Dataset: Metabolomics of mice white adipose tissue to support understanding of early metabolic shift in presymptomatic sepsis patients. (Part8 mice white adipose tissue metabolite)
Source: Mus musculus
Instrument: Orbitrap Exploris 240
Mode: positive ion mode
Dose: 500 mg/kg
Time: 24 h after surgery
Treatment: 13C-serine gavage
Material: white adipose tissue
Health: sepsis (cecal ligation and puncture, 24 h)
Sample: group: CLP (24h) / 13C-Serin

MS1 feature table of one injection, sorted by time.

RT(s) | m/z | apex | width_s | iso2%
684 | 285.298 | 8.5e4 | 120 | -
684 | 213.160 | 8.3e4 | 9 | -
684 | 257.190 | 8.2e4 | 7 | -
685 | 490.426 | 7.5e5 | 121 | -
685 | 289.274 | 2.0e5 | 22 | -
685 | 404.311 | 9.4e4 | 6 | -
685 | 269.211 | 7.6e4 | 53 | -
685 | 511.327 | 7.6e4 | 5 | -
686 | 746.563 | 2.8e5 | 9 | -
686 | 183.138 | 9.4e4 | 41 | -
686 | 183.174 | 8.4e4 | 22 | -
686 | 103.050 | 8.3e4 | 55 | -
686 | 702.536 | 3.7e5 | 9 | -
687 | 665.460 | 1.3e5 | 168 | -
687 | 193.159 | 7.0e4 | 36 | -
688 | 115.039 | 1.3e5 | 6 | -
688 | 469.329 | 9.2e4 | 35 | -
688 | 144.983 | 7.8e4 | 55 | -
688 | 658.510 | 5.7e5 | 9 | -
688 | 703.540 | 1.7e5 | 8 | -
689 | 513.415 | 1.9e5 | 20 | -
689 | 350.947 | 9.2e4 | 101 | -
689 | 207.159 | 7.7e4 | 5 | -
689 | 150.112 | 7.7e4 | 13 | -
689 | 152.969 | 7.5e4 | 16 | -
689 | 538.539 | 7.2e4 | 19 | -
690 | 503.799 | 8.5e4 | 37 | -
690 | 423.275 | 7.1e4 | 5 | -
690 | 614.484 | 6.9e5 | 8 | -
690 | 355.286 | 7.4e4 | 6 | -
691 | 199.126 | 7.3e4 | 34 | -
692 | 553.407 | 5.1e5 | 21 | -
692 | 548.452 | 2.5e5 | 24 | -
692 | 469.295 | 7.8e4 | 18 | -
693 | 473.399 | 2.3e5 | 103 | -
693 | 481.817 | 9.1e4 | 68 | -
693 | 404.311 | 8.4e4 | 5 | -
693 | 185.154 | 7.2e4 | 7 | -
693 | 470.812 | 7.1e4 | 5 | -
694 | 570.458 | 7.4e5 | 8 | -
694 | 495.224 | 8.8e4 | 51 | -
694 | 326.147 | 7.4e4 | 23 | -
694 | 470.351 | 8.9e4 | 6 | -
694 | 337.932 | 8.4e4 | 15 | -
694 | 535.335 | 7.9e4 | 12 | -
694 | 529.332 | 7.2e4 | 7 | -
694 | 747.566 | 7.1e4 | 3 | -
694 | 521.773 | 7.1e4 | 26 | -
694 | 148.973 | 7.1e4 | 4 | -
695 | 526.431 | 8.3e5 | 8 | -
695 | 551.345 | 8.3e4 | 14 | -
695 | 474.402 | 7.6e4 | 28 | -
695 | 449.360 | 1.0e5 | 39 | -
695 | 521.829 | 8.0e4 | 14 | -
695 | 624.236 | 7.6e4 | 47 | -
695 | 135.117 | 7.5e4 | 22 | -
695 | 446.801 | 7.2e4 | 29 | -
696 | 522.355 | 7.6e5 | 6 | -
696 | 139.075 | 7.7e4 | 18 | -
696 | 127.075 | 7.4e4 | 34 | -
697 | 67.054 | 8.9e4 | 6 | -
697 | 315.134 | 7.8e4 | 47 | -
697 | 617.384 | 7.6e4 | 10 | -
697 | 482.405 | 8.1e5 | 9 | -
697 | 517.778 | 9.9e4 | 88 | -
697 | 639.398 | 9.5e4 | 3 | -
697 | 297.242 | 9.2e4 | 34 | -
697 | 97.101 | 7.3e4 | 3 | -
697 | 532.710 | 7.2e4 | 4 | -
698 | 438.379 | 5.8e5 | 9 | -
698 | 371.363 | 3.0e5 | 6 | -
698 | 834.609 | 9.2e4 | 28 | -
698 | 507.794 | 7.7e4 | 14 | -
698 | 168.102 | 7.3e4 | 5 | -
699 | 377.326 | 1.4e5 | 9 | -
699 | 277.214 | 1.3e5 | 5 | -
699 | 267.268 | 8.8e4 | 7 | -
699 | 143.070 | 7.7e4 | 15 | -
699 | 255.232 | 4.4e5 | 7 | -
699 | 272.258 | 2.1e5 | 7 | -
699 | 237.221 | 1.5e5 | 6 | -
699 | 654.259 | 1.4e5 | 208 | -
699 | 230.183 | 8.0e4 | 10 | -
700 | 394.353 | 2.6e5 | 10 | -
700 | 339.251 | 2.1e5 | 5 | -
700 | 317.269 | 9.8e4 | 8 | -
700 | 243.195 | 8.6e4 | 29 | -
700 | 565.855 | 7.8e4 | 18 | -
700 | 608.385 | 7.8e4 | 14 | -
700 | 163.075 | 7.3e4 | 17 | -
701 | 315.253 | 4.3e5 | 7 | -
701 | 535.335 | 8.9e4 | 11 | -
701 | 491.309 | 8.4e4 | 19 | -
701 | 358.274 | 8.3e4 | 3 | -
701 | 158.962 | 7.1e4 | 10 | -
701 | 340.358 | 1.9e5 | 24 | -
701 | 511.327 | 8.2e4 | 9 | -
701 | 543.842 | 7.3e4 | 7 | -
702 | 87.084 | 2.1e5 | 20 | -
702 | 428.382 | 7.2e4 | 14 | -
703 | 115.039 | 1.4e5 | 11 | -
703 | 388.342 | 1.0e5 | 8 | -
703 | 129.091 | 9.0e4 | 4 | -
703 | 444.405 | 8.6e4 | 24 | -
703 | 284.331 | 7.2e4 | 5 | -
703 | 86.060 | 9.8e4 | 33 | -
703 | 89.964 | 7.1e4 | 5 | -
704 | 747.567 | 1.1e5 | 7 | -
704 | 323.916 | 1.1e5 | 36 | -
704 | 70.073 | 8.0e4 | 75 | -
704 | 448.350 | 7.1e4 | 8 | -
705 | 393.298 | 2.4e5 | 13 | -
705 | 537.149 | 1.9e5 | 5 | -
705 | 270.316 | 1.4e5 | 5 | -
705 | 554.176 | 9.1e5 | 5 | 33
705 | 371.101 | 5.1e5 | 5 | 21
705 | 336.326 | 8.8e4 | 29 | -
706 | 512.415 | 8.7e4 | 34 | -
707 | 402.358 | 9.2e4 | 20 | -
707 | 137.096 | 8.3e4 | 50 | -
707 | 213.160 | 8.3e4 | 42 | -
707 | 427.303 | 7.9e4 | 3 | -
707 | 529.332 | 7.2e4 | 7 | -
707 | 658.510 | 4.9e5 | 7 | -
707 | 189.112 | 8.6e4 | 119 | -
707 | 774.557 | 7.9e4 | 4 | -
707 | 291.195 | 7.1e4 | 88 | -
709 | 369.384 | 2.1e5 | 8 | -
710 | 430.389 | 7.2e5 | 6 | -
710 | 313.177 | 7.0e4 | 9 | -
711 | 615.487 | 2.1e5 | 9 | -
711 | 477.301 | 7.6e4 | 19 | -
711 | 551.346 | 7.4e4 | 9 | -
711 | 760.463 | 1.1e5 | 14 | -
711 | 271.206 | 1.1e5 | 13 | -
712 | 570.458 | 7.7e5 | 8 | -
713 | 87.078 | 2.4e5 | 30 | -
713 | 187.133 | 8.3e4 | 22 | -
713 | 526.431 | 7.7e5 | 7 | -
713 | 427.378 | 2.3e5 | 39 | -
713 | 730.531 | 9.8e4 | 8 | -
713 | 521.828 | 8.5e4 | 14 | -
713 | 103.075 | 7.3e4 | 40 | -
714 | 686.505 | 1.6e5 | 9 | -
714 | 127.112 | 8.1e4 | 57 | -
714 | 98.079 | 7.8e4 | 59 | -
714 | 85.101 | 7.7e4 | 7 | -
714 | 331.889 | 7.6e4 | 48 | -
714 | 537.463 | 7.2e4 | 11 | -
714 | 319.284 | 7.1e4 | 14 | -
715 | 348.274 | 9.1e4 | 5 | -
715 | 148.097 | 8.7e4 | 12 | -
715 | 415.211 | 7.6e4 | 39 | -
715 | 361.222 | 7.2e4 | 18 | -
715 | 89.071 | 9.5e4 | 150 | -
715 | 89.085 | 8.8e4 | 108 | -
715 | 359.243 | 7.1e4 | 6 | -
716 | 377.229 | 2.0e5 | 6 | -
716 | 469.296 | 9.4e4 | 15 | -
716 | 144.066 | 8.9e4 | 189 | -
716 | 573.358 | 8.7e4 | 13 | -
716 | 257.248 | 7.3e4 | 47 | -
716 | 491.309 | 7.2e4 | 9 | -
717 | 482.405 | 7.3e5 | 8 | -
717 | 270.279 | 1.7e5 | 6 | -
718 | 511.327 | 8.8e4 | 4 | -
719 | 642.479 | 2.2e5 | 9 | -
719 | 200.165 | 9.4e4 | 25 | -
719 | 322.272 | 8.1e4 | 4 | -
719 | 225.185 | 7.7e4 | 16 | -
719 | 246.178 | 7.2e4 | 24 | -
720 | 300.290 | 4.2e5 | 5 | -
720 | 388.394 | 2.5e5 | 6 | -
720 | 115.039 | 1.2e5 | 26 | -
720 | 109.065 | 8.4e4 | 42 | -
720 | 467.301 | 8.4e4 | 7 | -
721 | 179.107 | 1.0e5 | 195 | -
722 | 598.453 | 2.7e5 | 9 | -
722 | 533.280 | 1.7e5 | 7 | -
722 | 565.855 | 7.3e4 | 12 | -
722 | 233.175 | 7.2e4 | 12 | -
724 | 599.456 | 9.9e4 | 7 | -
724 | 199.126 | 8.1e4 | 45 | -
724 | 564.359 | 7.8e4 | 16 | -
724 | 190.988 | 7.7e4 | 98 | -
724 | 213.185 | 7.0e4 | 44 | -
724 | 554.429 | 2.5e5 | 9 | -
724 | 85.101 | 7.5e4 | 28 | -
724 | 152.969 | 7.5e4 | 15 | -
725 | 121.101 | 8.9e4 | 102 | -
726 | 746.562 | 9.1e4 | 7 | -
727 | 187.133 | 7.6e4 | 17 | -
728 | 388.342 | 1.3e5 | 6 | -
728 | 163.075 | 7.5e4 | 19 | -
728 | 267.268 | 7.1e4 | 11 | -
730 | 510.400 | 2.6e5 | 10 | -
730 | 702.537 | 1.4e5 | 7 | -
730 | 237.185 | 7.9e4 | 35 | -
730 | 463.131 | 1.2e5 | 5 | -
730 | 565.855 | 7.7e4 | 13 | -
731 | 543.842 | 7.9e4 | 28 | -
732 | 278.245 | 8.2e5 | 6 | -
732 | 480.157 | 1.8e5 | 6 | -
732 | 730.531 | 9.5e4 | 7 | -
732 | 249.206 | 7.7e4 | 48 | -
732 | 511.404 | 7.2e4 | 7 | -
732 | 658.510 | 2.2e5 | 7 | -
732 | 184.133 | 7.1e4 | 9 | -
733 | 344.316 | 1.6e5 | 5 | -
734 | 614.484 | 2.2e5 | 7 | -
734 | 87.077 | 2.2e5 | 17 | -
734 | 466.374 | 2.0e5 | 8 | -
734 | 529.332 | 7.8e4 | 10 | -
734 | 601.374 | 7.3e4 | 14 | -
735 | 267.230 | 8.3e4 | 18 | -
736 | 297.279 | 1.6e5 | 7 | -
736 | 686.505 | 1.4e5 | 7 | -
736 | 337.271 | 1.2e5 | 13 | -
736 | 474.416 | 8.2e4 | 23 | -
736 | 150.112 | 7.5e4 | 12 | -
736 | 365.303 | 7.0e4 | 34 | -
736 | 415.211 | 8.7e4 | 20 | -
737 | 570.458 | 2.7e5 | 8 | -
737 | 619.527 | 7.4e4 | 17 | -
738 | 609.380 | 1.1e5 | 61 | -
738 | 469.296 | 9.2e4 | 10 | -
739 | 526.431 | 2.5e5 | 9 | -
739 | 642.479 | 1.6e5 | 9 | -
739 | 177.956 | 7.2e4 | 20 | -
740 | 103.075 | 8.7e4 | 57 | -
740 | 313.310 | 7.8e4 | 70 | -
741 | 422.348 | 1.2e5 | 16 | -
741 | 168.102 | 7.5e4 | 11 | -
742 | 309.240 | 9.9e4 | 19 | -
742 | 521.829 | 7.9e4 | 21 | -
742 | 174.962 | 7.9e4 | 34 | -
742 | 152.969 | 7.1e4 | 9 | -
742 | 482.405 | 3.0e5 | 7 | -
742 | 213.160 | 7.3e4 | 11 | -
742 | 503.887 | 7.3e4 | 10 | -
743 | 480.374 | 1.2e5 | 28 | -
743 | 315.134 | 8.1e4 | 16 | -
744 | 598.453 | 2.3e5 | 8 | -
744 | 439.379 | 2.3e5 | 28 | -
744 | 385.379 | 2.1e5 | 7 | -
744 | 306.300 | 8.6e4 | 5 | -
744 | 143.070 | 7.4e4 | 56 | -
745 | 438.379 | 2.8e5 | 8 | -
745 | 394.353 | 2.3e5 | 9 | -
745 | 369.240 | 2.2e5 | 5 | -
745 | 181.987 | 7.6e4 | 16 | -
745 | 343.296 | 7.2e4 | 23 | -
745 | 172.170 | 7.2e4 | 49 | -
745 | 239.237 | 7.1e4 | 6 | -
746 | 479.371 | 3.2e5 | 32 | -
746 | 289.274 | 3.0e5 | 7 | -
746 | 89.071 | 8.3e4 | 44 | -
746 | 804.489 | 7.2e4 | 16 | -
746 | 427.303 | 2.6e5 | 10 | -
746 | 87.085 | 8.3e4 | 5 | -
746 | 326.147 | 7.4e4 | 21 | -
746 | 319.284 | 7.2e4 | 39 | -
747 | 377.326 | 1.0e5 | 7 | -
747 | 760.463 | 9.8e4 | 27 | -
747 | 518.812 | 7.6e4 | 49 | -
748 | 387.311 | 9.5e4 | 5 | -
748 | 325.199 | 8.8e4 | 47 | -
748 | 333.300 | 2.4e5 | 13 | -
748 | 554.428 | 2.1e5 | 7 | -
748 | 350.327 | 1.8e5 | 9 | -
748 | 131.070 | 7.8e4 | 88 | -
748 | 187.133 | 7.8e4 | 38 | -
748 | 137.096 | 7.8e4 | 24 | -
749 | 512.415 | 8.7e4 | 46 | -
750 | 348.275 | 2.1e5 | 7 | -
750 | 323.916 | 9.3e4 | 75 | -
750 | 230.890 | 7.3e4 | 27 | -
750 | 503.799 | 8.0e4 | 41 | -
751 | 491.309 | 1.0e5 | 45 | -
751 | 380.337 | 7.5e4 | 12 | -
752 | 760.578 | 1.0e5 | 9 | -
752 | 511.403 | 9.9e4 | 4 | -
752 | 477.301 | 8.1e4 | 25 | -
752 | 467.301 | 7.5e4 | 32 | -
752 | 719.703 | 7.4e4 | 37 | -
753 | 614.484 | 7.1e4 | 8 | -
753 | 565.855 | 9.2e4 | 18 | -
753 | 113.096 | 7.8e4 | 128 | -
753 | 193.970 | 7.7e4 | 79 | -
755 | 200.164 | 9.1e4 | 16 | -
755 | 150.112 | 7.2e4 | 16 | -
755 | 528.768 | 8.7e4 | 72 | -
756 | 199.133 | 8.3e4 | 26 | -
756 | 331.889 | 7.5e4 | 9 | -
757 | 579.361 | 7.9e4 | 28 | -
757 | 141.001 | 7.2e4 | 10 | -
757 | 716.552 | 1.4e5 | 11 | -
757 | 466.374 | 1.1e5 | 9 | -
758 | 297.242 | 7.5e4 | 18 | -
759 | 495.224 | 7.1e4 | 13 | -
759 | 672.525 | 2.3e5 | 11 | -
759 | 546.488 | 7.4e4 | 26 | -
759 | 127.075 | 7.2e4 | 5 | -
760 | 521.829 | 7.1e4 | 11 | -
761 | 84.044 | 8.0e4 | 103 | -
761 | 315.134 | 7.9e4 | 18 | -
761 | 532.710 | 7.1e4 | 44 | -
761 | 673.529 | 8.7e4 | 11 | -
763 | 87.084 | 1.8e5 | 13 | -
763 | 631.392 | 7.2e4 | 7 | -
763 | 628.499 | 3.1e5 | 13 | -
765 | 125.032 | 7.5e4 | 19 | -
765 | 229.143 | 7.5e4 | 20 | -
765 | 187.096 | 7.2e4 | 13 | -
766 | 584.473 | 3.9e5 | 13 | -
766 | 185.154 | 7.7e4 | 5 | -
766 | 549.507 | 7.3e4 | 5 | -
767 | 154.123 | 7.7e4 | 14 | -
767 | 89.964 | 7.1e4 | 40 | -
767 | 135.117 | 7.7e4 | 41 | -
768 | 285.221 | 1.2e5 | 7 | -
768 | 495.224 | 7.9e4 | 13 | -
768 | 337.272 | 7.4e4 | 22 | -
769 | 540.447 | 4.0e5 | 13 | -
769 | 489.314 | 7.2e4 | 9 | -
770 | 213.185 | 7.5e4 | 88 | -
770 | 350.327 | 7.3e4 | 15 | -
770 | 601.374 | 7.1e4 | 9 | -
771 | 477.301 | 8.2e4 | 12 | -
771 | 469.296 | 7.7e4 | 13 | -
771 | 551.345 | 7.1e4 | 6 | -
772 | 445.120 | 1.5e5 | 7 | -
772 | 494.173 | 1.1e5 | 7 | -
772 | 139.112 | 7.2e4 | 10 | -
773 | 496.421 | 3.9e5 | 13 | -
773 | 174.962 | 8.8e4 | 126 | -
773 | 253.180 | 7.6e4 | 114 | -
773 | 137.096 | 8.9e4 | 7 | -
775 | 452.394 | 3.8e5 | 12 | -
775 | 304.261 | 2.8e5 | 6 | -
776 | 233.175 | 7.4e4 | 30 | -
777 | 115.039 | 1.4e5 | 47 | -
777 | 153.127 | 7.2e4 | 15 | -
777 | 408.368 | 1.8e5 | 13 | -
777 | 249.206 | 9.8e4 | 110 | -
778 | 543.841 | 9.1e4 | 19 | -
778 | 608.385 | 7.4e4 | 14 | -
778 | 557.348 | 1.0e5 | 57 | -
778 | 565.855 | 9.9e4 | 29 | -
778 | 225.185 | 7.9e4 | 57 | -
779 | 397.272 | 1.0e5 | 13 | -
779 | 535.335 | 9.4e4 | 49 | -
779 | 415.211 | 8.2e4 | 20 | -
779 | 158.962 | 7.4e4 | 12 | -
779 | 84.044 | 7.3e4 | 7 | -
779 | 215.126 | 7.2e4 | 11 | -
780 | 503.821 | 3.6e5 | 3 | -
780 | 521.773 | 1.2e5 | 53 | -
780 | 131.070 | 8.9e4 | 30 | -
780 | 199.126 | 8.0e4 | 49 | -
780 | 391.342 | 7.4e4 | 12 | -
780 | 362.326 | 7.4e5 | 7 | -
780 | 388.323 | 3.6e5 | 7 | -
780 | 379.262 | 2.7e5 | 7 | -
780 | 357.280 | 2.7e5 | 7 | -
780 | 628.500 | 2.0e5 | 4 | -
780 | 691.529 | 2.0e5 | 4 | -
780 | 686.577 | 1.7e5 | 5 | -
780 | 393.278 | 1.7e5 | 8 | -
780 | 395.237 | 9.5e4 | 7 | -
780 | 75.950 | 8.2e4 | 3 | -
780 | 587.867 | 7.6e4 | 7 | -
781 | 373.311 | 2.1e5 | 6 | -
781 | 257.247 | 2.0e5 | 8 | -
781 | 453.191 | 1.2e5 | 5 | -
781 | 409.252 | 9.7e4 | 7 | -
781 | 331.889 | 8.8e4 | 42 | -
781 | 378.266 | 8.5e4 | 6 | -
781 | 571.429 | 7.5e4 | 8 | -
782 | 374.307 | 7.5e5 | 7 | -
782 | 115.039 | 1.3e5 | 5 | -
782 | 387.326 | 1.2e5 | 5 | -
782 | 271.263 | 1.1e5 | 4 | -
782 | 394.352 | 1.0e5 | 26 | -
782 | 85.101 | 9.8e4 | 59 | -
782 | 89.964 | 9.6e4 | 6 | -
782 | 97.101 | 9.6e4 | 85 | -
782 | 472.780 | 8.9e4 | 120 | -
782 | 359.243 | 8.5e4 | 48 | -
782 | 163.075 | 8.1e4 | 133 | -
782 | 172.170 | 8.0e4 | 40 | -
782 | 719.702 | 7.8e4 | 13 | -
782 | 297.242 | 7.5e4 | 12 | -
782 | 672.410 | 7.4e4 | 4 | -
782 | 422.803 | 7.1e4 | 11 | -
782 | 73.969 | 7.1e4 | 7 | -
782 | 431.209 | 1.7e5 | 6 | -
782 | 197.154 | 9.0e4 | 178 | -
782 | 371.296 | 8.7e4 | 6 | -
782 | 237.185 | 7.3e4 | 5 | -
